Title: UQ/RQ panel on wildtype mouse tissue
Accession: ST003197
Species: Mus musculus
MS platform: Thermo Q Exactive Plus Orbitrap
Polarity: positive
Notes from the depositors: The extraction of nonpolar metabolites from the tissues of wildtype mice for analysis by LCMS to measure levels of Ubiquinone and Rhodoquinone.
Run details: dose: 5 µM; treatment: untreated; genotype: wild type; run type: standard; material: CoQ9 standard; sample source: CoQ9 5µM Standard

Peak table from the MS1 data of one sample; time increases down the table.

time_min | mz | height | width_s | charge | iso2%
0.04 | 648.465 | 2.9e4 | 4 | - | -
0.06 | 787.590 | 1.3e4 | 4 | - | -
0.07 | 680.483 | 2.3e4 | 7 | - | -
0.10 | 685.403 | 1.3e4 | 1 | - | -
0.12 | 601.525 | 1.6e4 | 7 | - | -
0.12 | 787.598 | 1.2e4 | 3 | - | -
0.13 | 685.396 | 1.9e4 | 3 | - | -
0.13 | 709.514 | 1.3e4 | 2 | - | -
0.14 | 813.536 | 1.1e4 | 21 | - | -
0.16 | 787.595 | 1.4e4 | 6 | - | -
0.28 | 787.595 | 1.3e4 | 7 | - | -
0.29 | 709.512 | 1.5e4 | 7 | - | -
0.29 | 680.483 | 2.8e4 | 7 | - | -
0.29 | 649.462 | 1.0e4 | 2 | - | -
0.30 | 601.525 | 2.2e4 | 5 | 1 | -
0.30 | 681.486 | 1.4e4 | 2 | - | -
0.31 | 685.417 | 1.1e4 | 1 | - | -
0.32 | 685.395 | 2.0e4 | 3 | - | -
0.32 | 625.394 | 1.8e4 | 3 | 1 | -
0.32 | 669.420 | 1.5e4 | 4 | - | -
0.32 | 729.420 | 1.3e4 | 4 | 1 | -
0.32 | 773.448 | 1.1e4 | 3 | - | -
0.34 | 810.597 | 1.2e4 | 3 | - | -
0.36 | 787.597 | 1.2e4 | 3 | - | -
0.42 | 857.763 | 2.5e4 | 1 | - | -
0.42 | 855.744 | 2.2e4 | 1 | - | -
0.42 | 604.537 | 1.5e4 | 1 | - | -
0.45 | 687.421 | 1.1e4 | 3 | - | -
0.45 | 909.545 | 1.4e4 | 6 | 1 | -
0.46 | 813.525 | 1.7e4 | 1 | - | -
0.46 | 889.564 | 1.3e4 | 2 | - | -
0.46 | 762.594 | 1.2e4 | 2 | - | -
0.46 | 814.650 | 2.3e4 | 4 | - | -
0.46 | 672.527 | 1.5e4 | 2 | - | -
0.46 | 643.396 | 1.1e4 | 1 | - | -
0.47 | 758.579 | 2.5e4 | 6 | - | -
0.47 | 810.601 | 1.9e4 | 3 | - | -
0.47 | 732.552 | 1.3e4 | 2 | - | -
0.47 | 837.550 | 1.2e4 | 7 | - | -
0.47 | 806.569 | 1.1e4 | 4 | - | -
0.47 | 649.444 | 1.1e4 | 3 | - | -
0.47 | 816.707 | 2.1e4 | 6 | - | -
0.47 | 678.480 | 2.1e4 | 7 | - | -
0.47 | 686.414 | 2.0e4 | 4 | - | -
0.47 | 709.500 | 1.3e4 | 5 | - | -
0.47 | 749.532 | 1.2e4 | 3 | - | -
0.47 | 722.504 | 2.1e4 | 5 | - | -
0.47 | 790.564 | 1.1e4 | 6 | 1 | -
0.47 | 761.590 | 2.6e4 | 8 | - | -
0.47 | 634.456 | 2.4e4 | 6 | - | -
0.47 | 789.624 | 2.3e4 | 5 | - | -
0.47 | 836.540 | 2.2e4 | 8 | - | -
0.47 | 766.544 | 2.0e4 | 4 | - | -
0.47 | 787.594 | 1.9e4 | 5 | - | -
0.47 | 707.472 | 1.1e4 | 2 | - | -
0.47 | 658.510 | 1.1e4 | 4 | - | -
0.48 | 621.420 | 1.6e4 | 1 | - | -
0.48 | 726.462 | 1.6e4 | 3 | 1 | -
0.48 | 889.574 | 1.5e4 | 4 | - | -
0.48 | 740.460 | 1.4e4 | 1 | - | -
0.48 | 605.408 | 1.3e4 | 3 | - | -
0.48 | 600.472 | 1.2e4 | 2 | - | -
0.48 | 642.514 | 1.1e4 | 3 | - | -
0.48 | 699.397 | 1.1e4 | 1 | - | -
0.48 | 696.439 | 2.0e4 | 1 | - | -
0.48 | 619.415 | 1.7e4 | 2 | - | -
0.48 | 752.517 | 1.7e4 | 3 | - | -
0.48 | 622.401 | 1.2e4 | 1 | - | -
0.48 | 738.483 | 1.8e4 | 2 | 1 | -
0.49 | 636.415 | 2.1e4 | 2 | - | -
0.49 | 840.558 | 1.1e4 | 3 | 1 | -
0.49 | 796.528 | 1.6e4 | 2 | 1 | -
0.49 | 650.433 | 2.6e4 | 2 | 1 | -
0.49 | 694.458 | 2.2e4 | 2 | 1 | -
0.49 | 752.507 | 2.2e4 | 2 | 1 | -
0.49 | 607.401 | 1.3e4 | 2 | - | -
0.50 | 606.408 | 3.0e4 | 2 | - | -
0.50 | 708.491 | 2.8e4 | 1 | - | -
0.50 | 601.522 | 1.0e4 | 3 | - | -
0.51 | 665.462 | 2.5e4 | 5 | 1 | -
0.52 | 681.490 | 1.6e4 | 4 | - | -
0.52 | 787.615 | 1.2e4 | 2 | - | -
0.53 | 766.542 | 1.1e4 | 1 | - | -
0.56 | 664.117 | 1.1e4 | 6 | - | -
0.63 | 620.444 | 1.1e4 | 1 | - | -
0.63 | 685.405 | 1.1e4 | 3 | - | -
0.65 | 814.641 | 1.2e4 | 3 | - | -
0.65 | 607.398 | 1.0e4 | 1 | - | -
0.66 | 816.705 | 1.5e4 | 6 | - | -
0.66 | 621.422 | 2.2e4 | 5 | 1 | -
0.67 | 701.407 | 1.5e4 | 3 | - | -
0.68 | 686.406 | 1.7e4 | 6 | - | -
0.68 | 814.651 | 1.5e4 | 10 | - | -
0.68 | 743.455 | 1.2e4 | 2 | - | -
0.69 | 669.419 | 1.9e4 | 4 | - | -
0.69 | 836.542 | 1.6e4 | 7 | - | -
0.69 | 790.569 | 1.2e4 | 1 | - | -
0.70 | 625.394 | 2.4e4 | 4 | 1 | -
0.70 | 730.424 | 1.5e4 | 4 | - | -
0.70 | 773.443 | 2.5e4 | 4 | 1 | 18
